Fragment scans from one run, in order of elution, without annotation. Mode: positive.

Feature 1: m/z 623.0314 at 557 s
m/z 125.9640 (I 3) m/z 289.9315 (I 5) m/z 291.9234 (I 4) m/z 331.9414 (I 11) m/z 351.9525 (I 7) m/z 353.9481 (I 4) m/z 393.9634 (I 20) m/z 395.9603 (I 3) m/z 413.9714 (I 12) m/z 415.9660 (I 10) m/z 455.9827 (I 18) m/z 457.9787 (I 4) m/z 475.9904 (I 24) m/z 477.9854 (I 29) m/z 478.9861 (I 4) m/z 540.0039 (I 84) m/z 541.0082 (I 13) m/z 558.0150 (I 31) m/z 559.0131 (I 4) m/z 623.0316 (I 100)

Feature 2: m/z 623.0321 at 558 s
m/z 287.9321 (I 4) m/z 289.9291 (I 5) m/z 331.9440 (I 10) m/z 351.9506 (I 6) m/z 353.9469 (I 4) m/z 393.9621 (I 20) m/z 413.9706 (I 11) m/z 415.9674 (I 15) m/z 455.9818 (I 17) m/z 457.9789 (I 4) m/z 475.9915 (I 21) m/z 477.9855 (I 31) m/z 540.0034 (I 76) m/z 541.0053 (I 8) m/z 558.0150 (I 29) m/z 623.0316 (I 100)

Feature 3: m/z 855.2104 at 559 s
m/z 223.0462 (I 12) m/z 224.0489 (I 4) m/z 225.0419 (I 7) m/z 226.9336 (I 5) m/z 285.0047 (I 5) m/z 285.9957 (I 5) m/z 298.0721 (I 4) m/z 299.0478 (I 13) m/z 300.0452 (I 6) m/z 301.0499 (I 4) m/z 343.0028 (I 5) m/z 355.0608 (I 25) m/z 356.0605 (I 20) m/z 357.0595 (I 23) m/z 358.0585 (I 8) m/z 359.0230 (I 10) m/z 360.0228 (I 9) m/z 361.0160 (I 7) m/z 371.0942 (I 9) m/z 372.0928 (I 7) m/z 373.0946 (I 8) m/z 374.0863 (I 7) m/z 429.0834 (I 5) m/z 430.0827 (I 4) m/z 431.0831 (I 6) m/z 447.1106 (I 4) m/z 791.4867 (I 7) m/z 855.2144 (I 100)

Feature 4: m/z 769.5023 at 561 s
m/z 95.0552 (I 2) m/z 107.9347 (I 2) m/z 115.0080 (I 2) m/z 132.9580 (I 2) m/z 137.1082 (I 2) m/z 194.9826 (I 100) m/z 195.9849 (I 5) m/z 226.9328 (I 4) m/z 313.2616 (I 7) m/z 314.2632 (I 2) m/z 339.2803 (I 3) m/z 433.2313 (I 5) m/z 437.1945 (I 16) m/z 438.2026 (I 3) m/z 459.2415 (I 6) m/z 489.2507 (I 2) m/z 531.2773 (I 2) m/z 573.4856 (I 4) m/z 575.4957 (I 11) m/z 576.5030 (I 5) m/z 577.5198 (I 7) m/z 578.5209 (I 2) m/z 597.4803 (I 6) m/z 598.4800 (I 4) m/z 599.5037 (I 3) m/z 766.5966 (I 2) m/z 767.4868 (I 16) m/z 769.5037 (I 12)

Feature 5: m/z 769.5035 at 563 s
m/z 132.9631 (I 2) m/z 135.0906 (I 2) m/z 158.9390 (I 3) m/z 176.9702 (I 4) m/z 184.8672 (I 2) m/z 194.9820 (I 100) m/z 195.9874 (I 2) m/z 196.0841 (I 2) m/z 200.9341 (I 3) m/z 218.9002 (I 2) m/z 226.9349 (I 8) m/z 227.9397 (I 2) m/z 313.2707 (I 2) m/z 339.2841 (I 3) m/z 433.2309 (I 3) m/z 437.1967 (I 12) m/z 438.2033 (I 4) m/z 459.2534 (I 3) m/z 507.2671 (I 2) m/z 575.5006 (I 14) m/z 576.5113 (I 4) m/z 577.5165 (I 4) m/z 578.5248 (I 3) m/z 597.4839 (I 3) m/z 598.4948 (I 4) m/z 601.5078 (I 3) m/z 767.4858 (I 15) m/z 769.5024 (I 8)

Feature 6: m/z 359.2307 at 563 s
m/z 90.9442 (I 9) m/z 107.9370 (I 8) m/z 158.9378 (I 5) m/z 184.8636 (I 6) m/z 222.0744 (I 5) m/z 359.2309 (I 100)

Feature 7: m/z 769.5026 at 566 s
m/z 176.9713 (I 2) m/z 184.8662 (I 3) m/z 194.9824 (I 100) m/z 196.9846 (I 2) m/z 200.9340 (I 3) m/z 216.9066 (I 2) m/z 226.9314 (I 12) m/z 265.2410 (I 3) m/z 313.2662 (I 9) m/z 339.2852 (I 3) m/z 340.3134 (I 4) m/z 433.2301 (I 3) m/z 437.1995 (I 19) m/z 438.2097 (I 5) m/z 459.2470 (I 4) m/z 573.4799 (I 2) m/z 575.5042 (I 12) m/z 577.5149 (I 9) m/z 578.5173 (I 4) m/z 595.4741 (I 2) m/z 597.4911 (I 5) m/z 599.5038 (I 4) m/z 600.4971 (I 3) m/z 601.5170 (I 6) m/z 602.5236 (I 2) m/z 666.4826 (I 2) m/z 767.4828 (I 14) m/z 769.5104 (I 12)

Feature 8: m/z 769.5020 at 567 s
m/z 158.9409 (I 5) m/z 176.9713 (I 7) m/z 184.8693 (I 3) m/z 194.9827 (I 100) m/z 195.9884 (I 6) m/z 197.0021 (I 3) m/z 198.9577 (I 3) m/z 226.9342 (I 9) m/z 294.9324 (I 4) m/z 313.2614 (I 4) m/z 340.2996 (I 3) m/z 433.2274 (I 6) m/z 437.2008 (I 19) m/z 438.1929 (I 5) m/z 459.2550 (I 3) m/z 460.2299 (I 3) m/z 489.2516 (I 5) m/z 575.5023 (I 15) m/z 576.4923 (I 3) m/z 577.5103 (I 7) m/z 578.5163 (I 10) m/z 597.4897 (I 5) m/z 599.5002 (I 3) m/z 601.5192 (I 4) m/z 615.5079 (I 3) m/z 767.4857 (I 14) m/z 769.4919 (I 12)

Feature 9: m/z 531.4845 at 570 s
m/z 90.9455 (I 16) m/z 135.9429 (I 3) m/z 158.9402 (I 13) m/z 226.9318 (I 10) m/z 295.1415 (I 3) m/z 529.3885 (I 4) m/z 531.4841 (I 100)

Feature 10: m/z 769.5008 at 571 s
m/z 85.0669 (I 4) m/z 158.9418 (I 4) m/z 184.8684 (I 4) m/z 194.9818 (I 100) m/z 216.9003 (I 3) m/z 226.9351 (I 12) m/z 313.2581 (I 8) m/z 415.2141 (I 3) m/z 433.2290 (I 4) m/z 437.1957 (I 15) m/z 438.2049 (I 6) m/z 459.2354 (I 3) m/z 575.5060 (I 10) m/z 577.5178 (I 12) m/z 597.4891 (I 4) m/z 599.4983 (I 4) m/z 602.5287 (I 3) m/z 767.4821 (I 15) m/z 769.4963 (I 14)

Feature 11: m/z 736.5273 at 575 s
m/z 226.9332 (I 3) m/z 336.2796 (I 100) m/z 337.2833 (I 17) m/z 338.2822 (I 3) m/z 366.3264 (I 7) m/z 367.3254 (I 1) m/z 372.2575 (I 27) m/z 373.2638 (I 5) m/z 374.2545 (I 9) m/z 375.2668 (I 1) m/z 426.3516 (I 50) m/z 427.3542 (I 12) m/z 428.3503 (I 2) m/z 448.3330 (I 6) m/z 563.5082 (I 1) m/z 640.5271 (I 5) m/z 641.5308 (I 1) m/z 700.5519 (I 32) m/z 701.5541 (I 13) m/z 702.5533 (I 5) m/z 703.5501 (I 1) m/z 733.4979 (I 1) m/z 736.5259 (I 21)

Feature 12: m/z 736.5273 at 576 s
m/z 336.2795 (I 100) m/z 337.2829 (I 22) m/z 338.2863 (I 3) m/z 358.2614 (I 1) m/z 365.2583 (I 4) m/z 372.2584 (I 31) m/z 373.2615 (I 7) m/z 374.2552 (I 11) m/z 375.2589 (I 2) m/z 426.3499 (I 2) m/z 640.5273 (I 3) m/z 641.5324 (I 1) m/z 700.5496 (I 21) m/z 701.5543 (I 10) m/z 702.5599 (I 2) m/z 736.5264 (I 15)

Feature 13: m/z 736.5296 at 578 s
m/z 226.9358 (I 3) m/z 335.6563 (I 1) m/z 336.2791 (I 100) m/z 337.2824 (I 24) m/z 338.2856 (I 4) m/z 365.2597 (I 4) m/z 372.2574 (I 30) m/z 373.2618 (I 7) m/z 374.2539 (I 11) m/z 375.2555 (I 2) m/z 389.2379 (I 2) m/z 426.3490 (I 2) m/z 563.4990 (I 1) m/z 640.5314 (I 2) m/z 700.5512 (I 20) m/z 701.5516 (I 10) m/z 702.5499 (I 2) m/z 733.5350 (I 1) m/z 734.5632 (I 1) m/z 736.5285 (I 13)

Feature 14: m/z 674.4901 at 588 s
m/z 200.9270 (I 2) m/z 223.0455 (I 3) m/z 226.0289 (I 2) m/z 281.0293 (I 2) m/z 299.0519 (I 2) m/z 336.2792 (I 100) m/z 337.2815 (I 17) m/z 338.2876 (I 2) m/z 364.3130 (I 2) m/z 372.2566 (I 3) m/z 437.1823 (I 3) m/z 638.5103 (I 41) m/z 639.5178 (I 18) m/z 640.5117 (I 2)

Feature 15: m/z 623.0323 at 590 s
m/z 237.0594 (I 5) m/z 269.9203 (I 5) m/z 289.9258 (I 6) m/z 309.9411 (I 5) m/z 331.9425 (I 12) m/z 352.9400 (I 5) m/z 354.9249 (I 4) m/z 393.9640 (I 22) m/z 395.9628 (I 7) m/z 413.9691 (I 14) m/z 415.9651 (I 7) m/z 455.9827 (I 20) m/z 475.9908 (I 28) m/z 477.9878 (I 23) m/z 478.9890 (I 7) m/z 540.0023 (I 92) m/z 541.0038 (I 7) m/z 558.0148 (I 27) m/z 602.0165 (I 5) m/z 621.4270 (I 5) m/z 623.0303 (I 100)

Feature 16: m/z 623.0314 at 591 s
m/z 229.9016 (I 4) m/z 290.9203 (I 5) m/z 292.9143 (I 4) m/z 329.9465 (I 5) m/z 331.9458 (I 6) m/z 351.9518 (I 5) m/z 371.9580 (I 6) m/z 393.9645 (I 21) m/z 395.9563 (I 5) m/z 413.9669 (I 10) m/z 415.9614 (I 13) m/z 455.9790 (I 9) m/z 457.9831 (I 4) m/z 475.9909 (I 17) m/z 477.9834 (I 35) m/z 540.0027 (I 80) m/z 541.0090 (I 16) m/z 558.0143 (I 26) m/z 621.4258 (I 5) m/z 623.0336 (I 100)

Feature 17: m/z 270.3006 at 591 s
m/z 97.0706 (I 9) m/z 184.1804 (I 5) m/z 186.1986 (I 26) m/z 226.2345 (I 23) m/z 268.2514 (I 6) m/z 270.3017 (I 100)

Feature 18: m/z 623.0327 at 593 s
m/z 274.9179 (I 5) m/z 287.9374 (I 4) m/z 331.9401 (I 12) m/z 353.9461 (I 8) m/z 373.9556 (I 5) m/z 393.9681 (I 15) m/z 395.9661 (I 6) m/z 413.9712 (I 11) m/z 415.9656 (I 8) m/z 455.9836 (I 15) m/z 457.9737 (I 8) m/z 475.9875 (I 23) m/z 477.9864 (I 33) m/z 540.0032 (I 91) m/z 541.0077 (I 15) m/z 558.0190 (I 21) m/z 559.0190 (I 8) m/z 602.0273 (I 5) m/z 623.0319 (I 100)

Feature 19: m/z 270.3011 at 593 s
m/z 85.0701 (I 5) m/z 102.0945 (I 5) m/z 184.1829 (I 4) m/z 186.1988 (I 36) m/z 187.2037 (I 4) m/z 226.2375 (I 21) m/z 227.2321 (I 4) m/z 254.2297 (I 5) m/z 270.3007 (I 100)

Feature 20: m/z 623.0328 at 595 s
m/z 125.9644 (I 4) m/z 290.9155 (I 5) m/z 331.9431 (I 10) m/z 333.9452 (I 4) m/z 351.9509 (I 5) m/z 373.9551 (I 5) m/z 393.9674 (I 15) m/z 413.9733 (I 6) m/z 415.9691 (I 7) m/z 455.9809 (I 20) m/z 475.9931 (I 13) m/z 477.9841 (I 32) m/z 540.0023 (I 75) m/z 541.0050 (I 6) m/z 558.0158 (I 27) m/z 623.0328 (I 100)

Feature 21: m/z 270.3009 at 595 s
m/z 83.0519 (I 5) m/z 186.2017 (I 21) m/z 204.0387 (I 4) m/z 226.2375 (I 12) m/z 227.2432 (I 10) m/z 268.2419 (I 4) m/z 270.3018 (I 100)

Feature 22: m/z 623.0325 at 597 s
m/z 158.9413 (I 6) m/z 200.9313 (I 4) m/z 245.9174 (I 4) m/z 274.9235 (I 4) m/z 289.9276 (I 4) m/z 331.9414 (I 6) m/z 351.9498 (I 7) m/z 393.9607 (I 13) m/z 413.9689 (I 12) m/z 415.9684 (I 6) m/z 455.9855 (I 16) m/z 457.9784 (I 7) m/z 475.9885 (I 12) m/z 477.9891 (I 27) m/z 478.9775 (I 7) m/z 540.0042 (I 71) m/z 541.0074 (I 10) m/z 558.0175 (I 24) m/z 623.0320 (I 100)

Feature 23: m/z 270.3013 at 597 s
m/z 69.0331 (I 3) m/z 102.0971 (I 7) m/z 148.0613 (I 3) m/z 186.2008 (I 28) m/z 187.2074 (I 8) m/z 203.0455 (I 5) m/z 204.0408 (I 3) m/z 226.2330 (I 9) m/z 227.2361 (I 3) m/z 268.2481 (I 3) m/z 270.3015 (I 100)

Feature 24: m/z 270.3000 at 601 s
m/z 83.0500 (I 4) m/z 114.0982 (I 4) m/z 186.1983 (I 23) m/z 187.2022 (I 11) m/z 226.2364 (I 7) m/z 227.2440 (I 4) m/z 268.2533 (I 3) m/z 270.3019 (I 100)

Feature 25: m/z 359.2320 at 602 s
m/z 90.9436 (I 17) m/z 158.9413 (I 6) m/z 357.1566 (I 5) m/z 357.1901 (I 8) m/z 359.2313 (I 100)

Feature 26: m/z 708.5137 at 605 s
m/z 158.9398 (I 3) m/z 170.0059 (I 1) m/z 200.9315 (I 5) m/z 216.9042 (I 1) m/z 226.9348 (I 3) m/z 233.0577 (I 1) m/z 238.8934 (I 1) m/z 306.8889 (I 2) m/z 336.9176 (I 4) m/z 363.1651 (I 2) m/z 383.1300 (I 2) m/z 437.1665 (I 1) m/z 439.1962 (I 11) m/z 440.2043 (I 6) m/z 495.2627 (I 75) m/z 496.2664 (I 33) m/z 497.2665 (I 4) m/z 551.3268 (I 92) m/z 552.3297 (I 31) m/z 553.3318 (I 8) m/z 607.3918 (I 100) m/z 608.3926 (I 37) m/z 609.3973 (I 7) m/z 610.4025 (I 1) m/z 663.4536 (I 78) m/z 664.4600 (I 38) m/z 665.4590 (I 9) m/z 708.5110 (I 2)

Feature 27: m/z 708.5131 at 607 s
m/z 200.9314 (I 2) m/z 383.1333 (I 1) m/z 439.1975 (I 15) m/z 440.1996 (I 5) m/z 495.2627 (I 85) m/z 496.2667 (I 26) m/z 497.2740 (I 4) m/z 551.3266 (I 100) m/z 552.3300 (I 38) m/z 553.3337 (I 6) m/z 554.3426 (I 1) m/z 607.3900 (I 89) m/z 608.3934 (I 45) m/z 609.3979 (I 8) m/z 663.4543 (I 74) m/z 664.4572 (I 34) m/z 665.4600 (I 7) m/z 666.4677 (I 1) m/z 708.5107 (I 2)

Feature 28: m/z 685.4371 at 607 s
m/z 226.9347 (I 1) m/z 685.4363 (I 100)

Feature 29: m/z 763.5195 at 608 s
m/z 80.9132 (I 2) m/z 97.0436 (I 4) m/z 98.0383 (I 4) m/z 101.0392 (I 100) m/z 102.0416 (I 5) m/z 102.0954 (I 14) m/z 158.9390 (I 11) m/z 188.9334 (I 2) m/z 216.9026 (I 2) m/z 218.9028 (I 2) m/z 226.9324 (I 19) m/z 227.9373 (I 2) m/z 243.9220 (I 3) m/z 357.1911 (I 2) m/z 362.9148 (I 2) m/z 420.2059 (I 2) m/z 420.8778 (I 4) m/z 437.1997 (I 6) m/z 488.8839 (I 2) m/z 559.5090 (I 2) m/z 760.6856 (I 2)

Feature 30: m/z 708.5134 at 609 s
m/z 158.9409 (I 1) m/z 200.9313 (I 2) m/z 226.9369 (I 1) m/z 383.1344 (I 3) m/z 384.1391 (I 1) m/z 439.1977 (I 17) m/z 440.2024 (I 4) m/z 495.2627 (I 92) m/z 496.2661 (I 30) m/z 497.2713 (I 5) m/z 551.3264 (I 100) m/z 552.3307 (I 35) m/z 553.3344 (I 7) m/z 607.3905 (I 91) m/z 608.3933 (I 40) m/z 609.3951 (I 8) m/z 610.3966 (I 1) m/z 663.4542 (I 70) m/z 664.4586 (I 36) m/z 665.4586 (I 6) m/z 666.4667 (I 2) m/z 708.5162 (I 1)

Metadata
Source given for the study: Rivulariaceae
Instrument: maXis
Method: C18 reversed phase LC-MS/MS, maXis Q-TOF, ESI
Dataset: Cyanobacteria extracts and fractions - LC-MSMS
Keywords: Rivulariaceae, Cyanobacteria
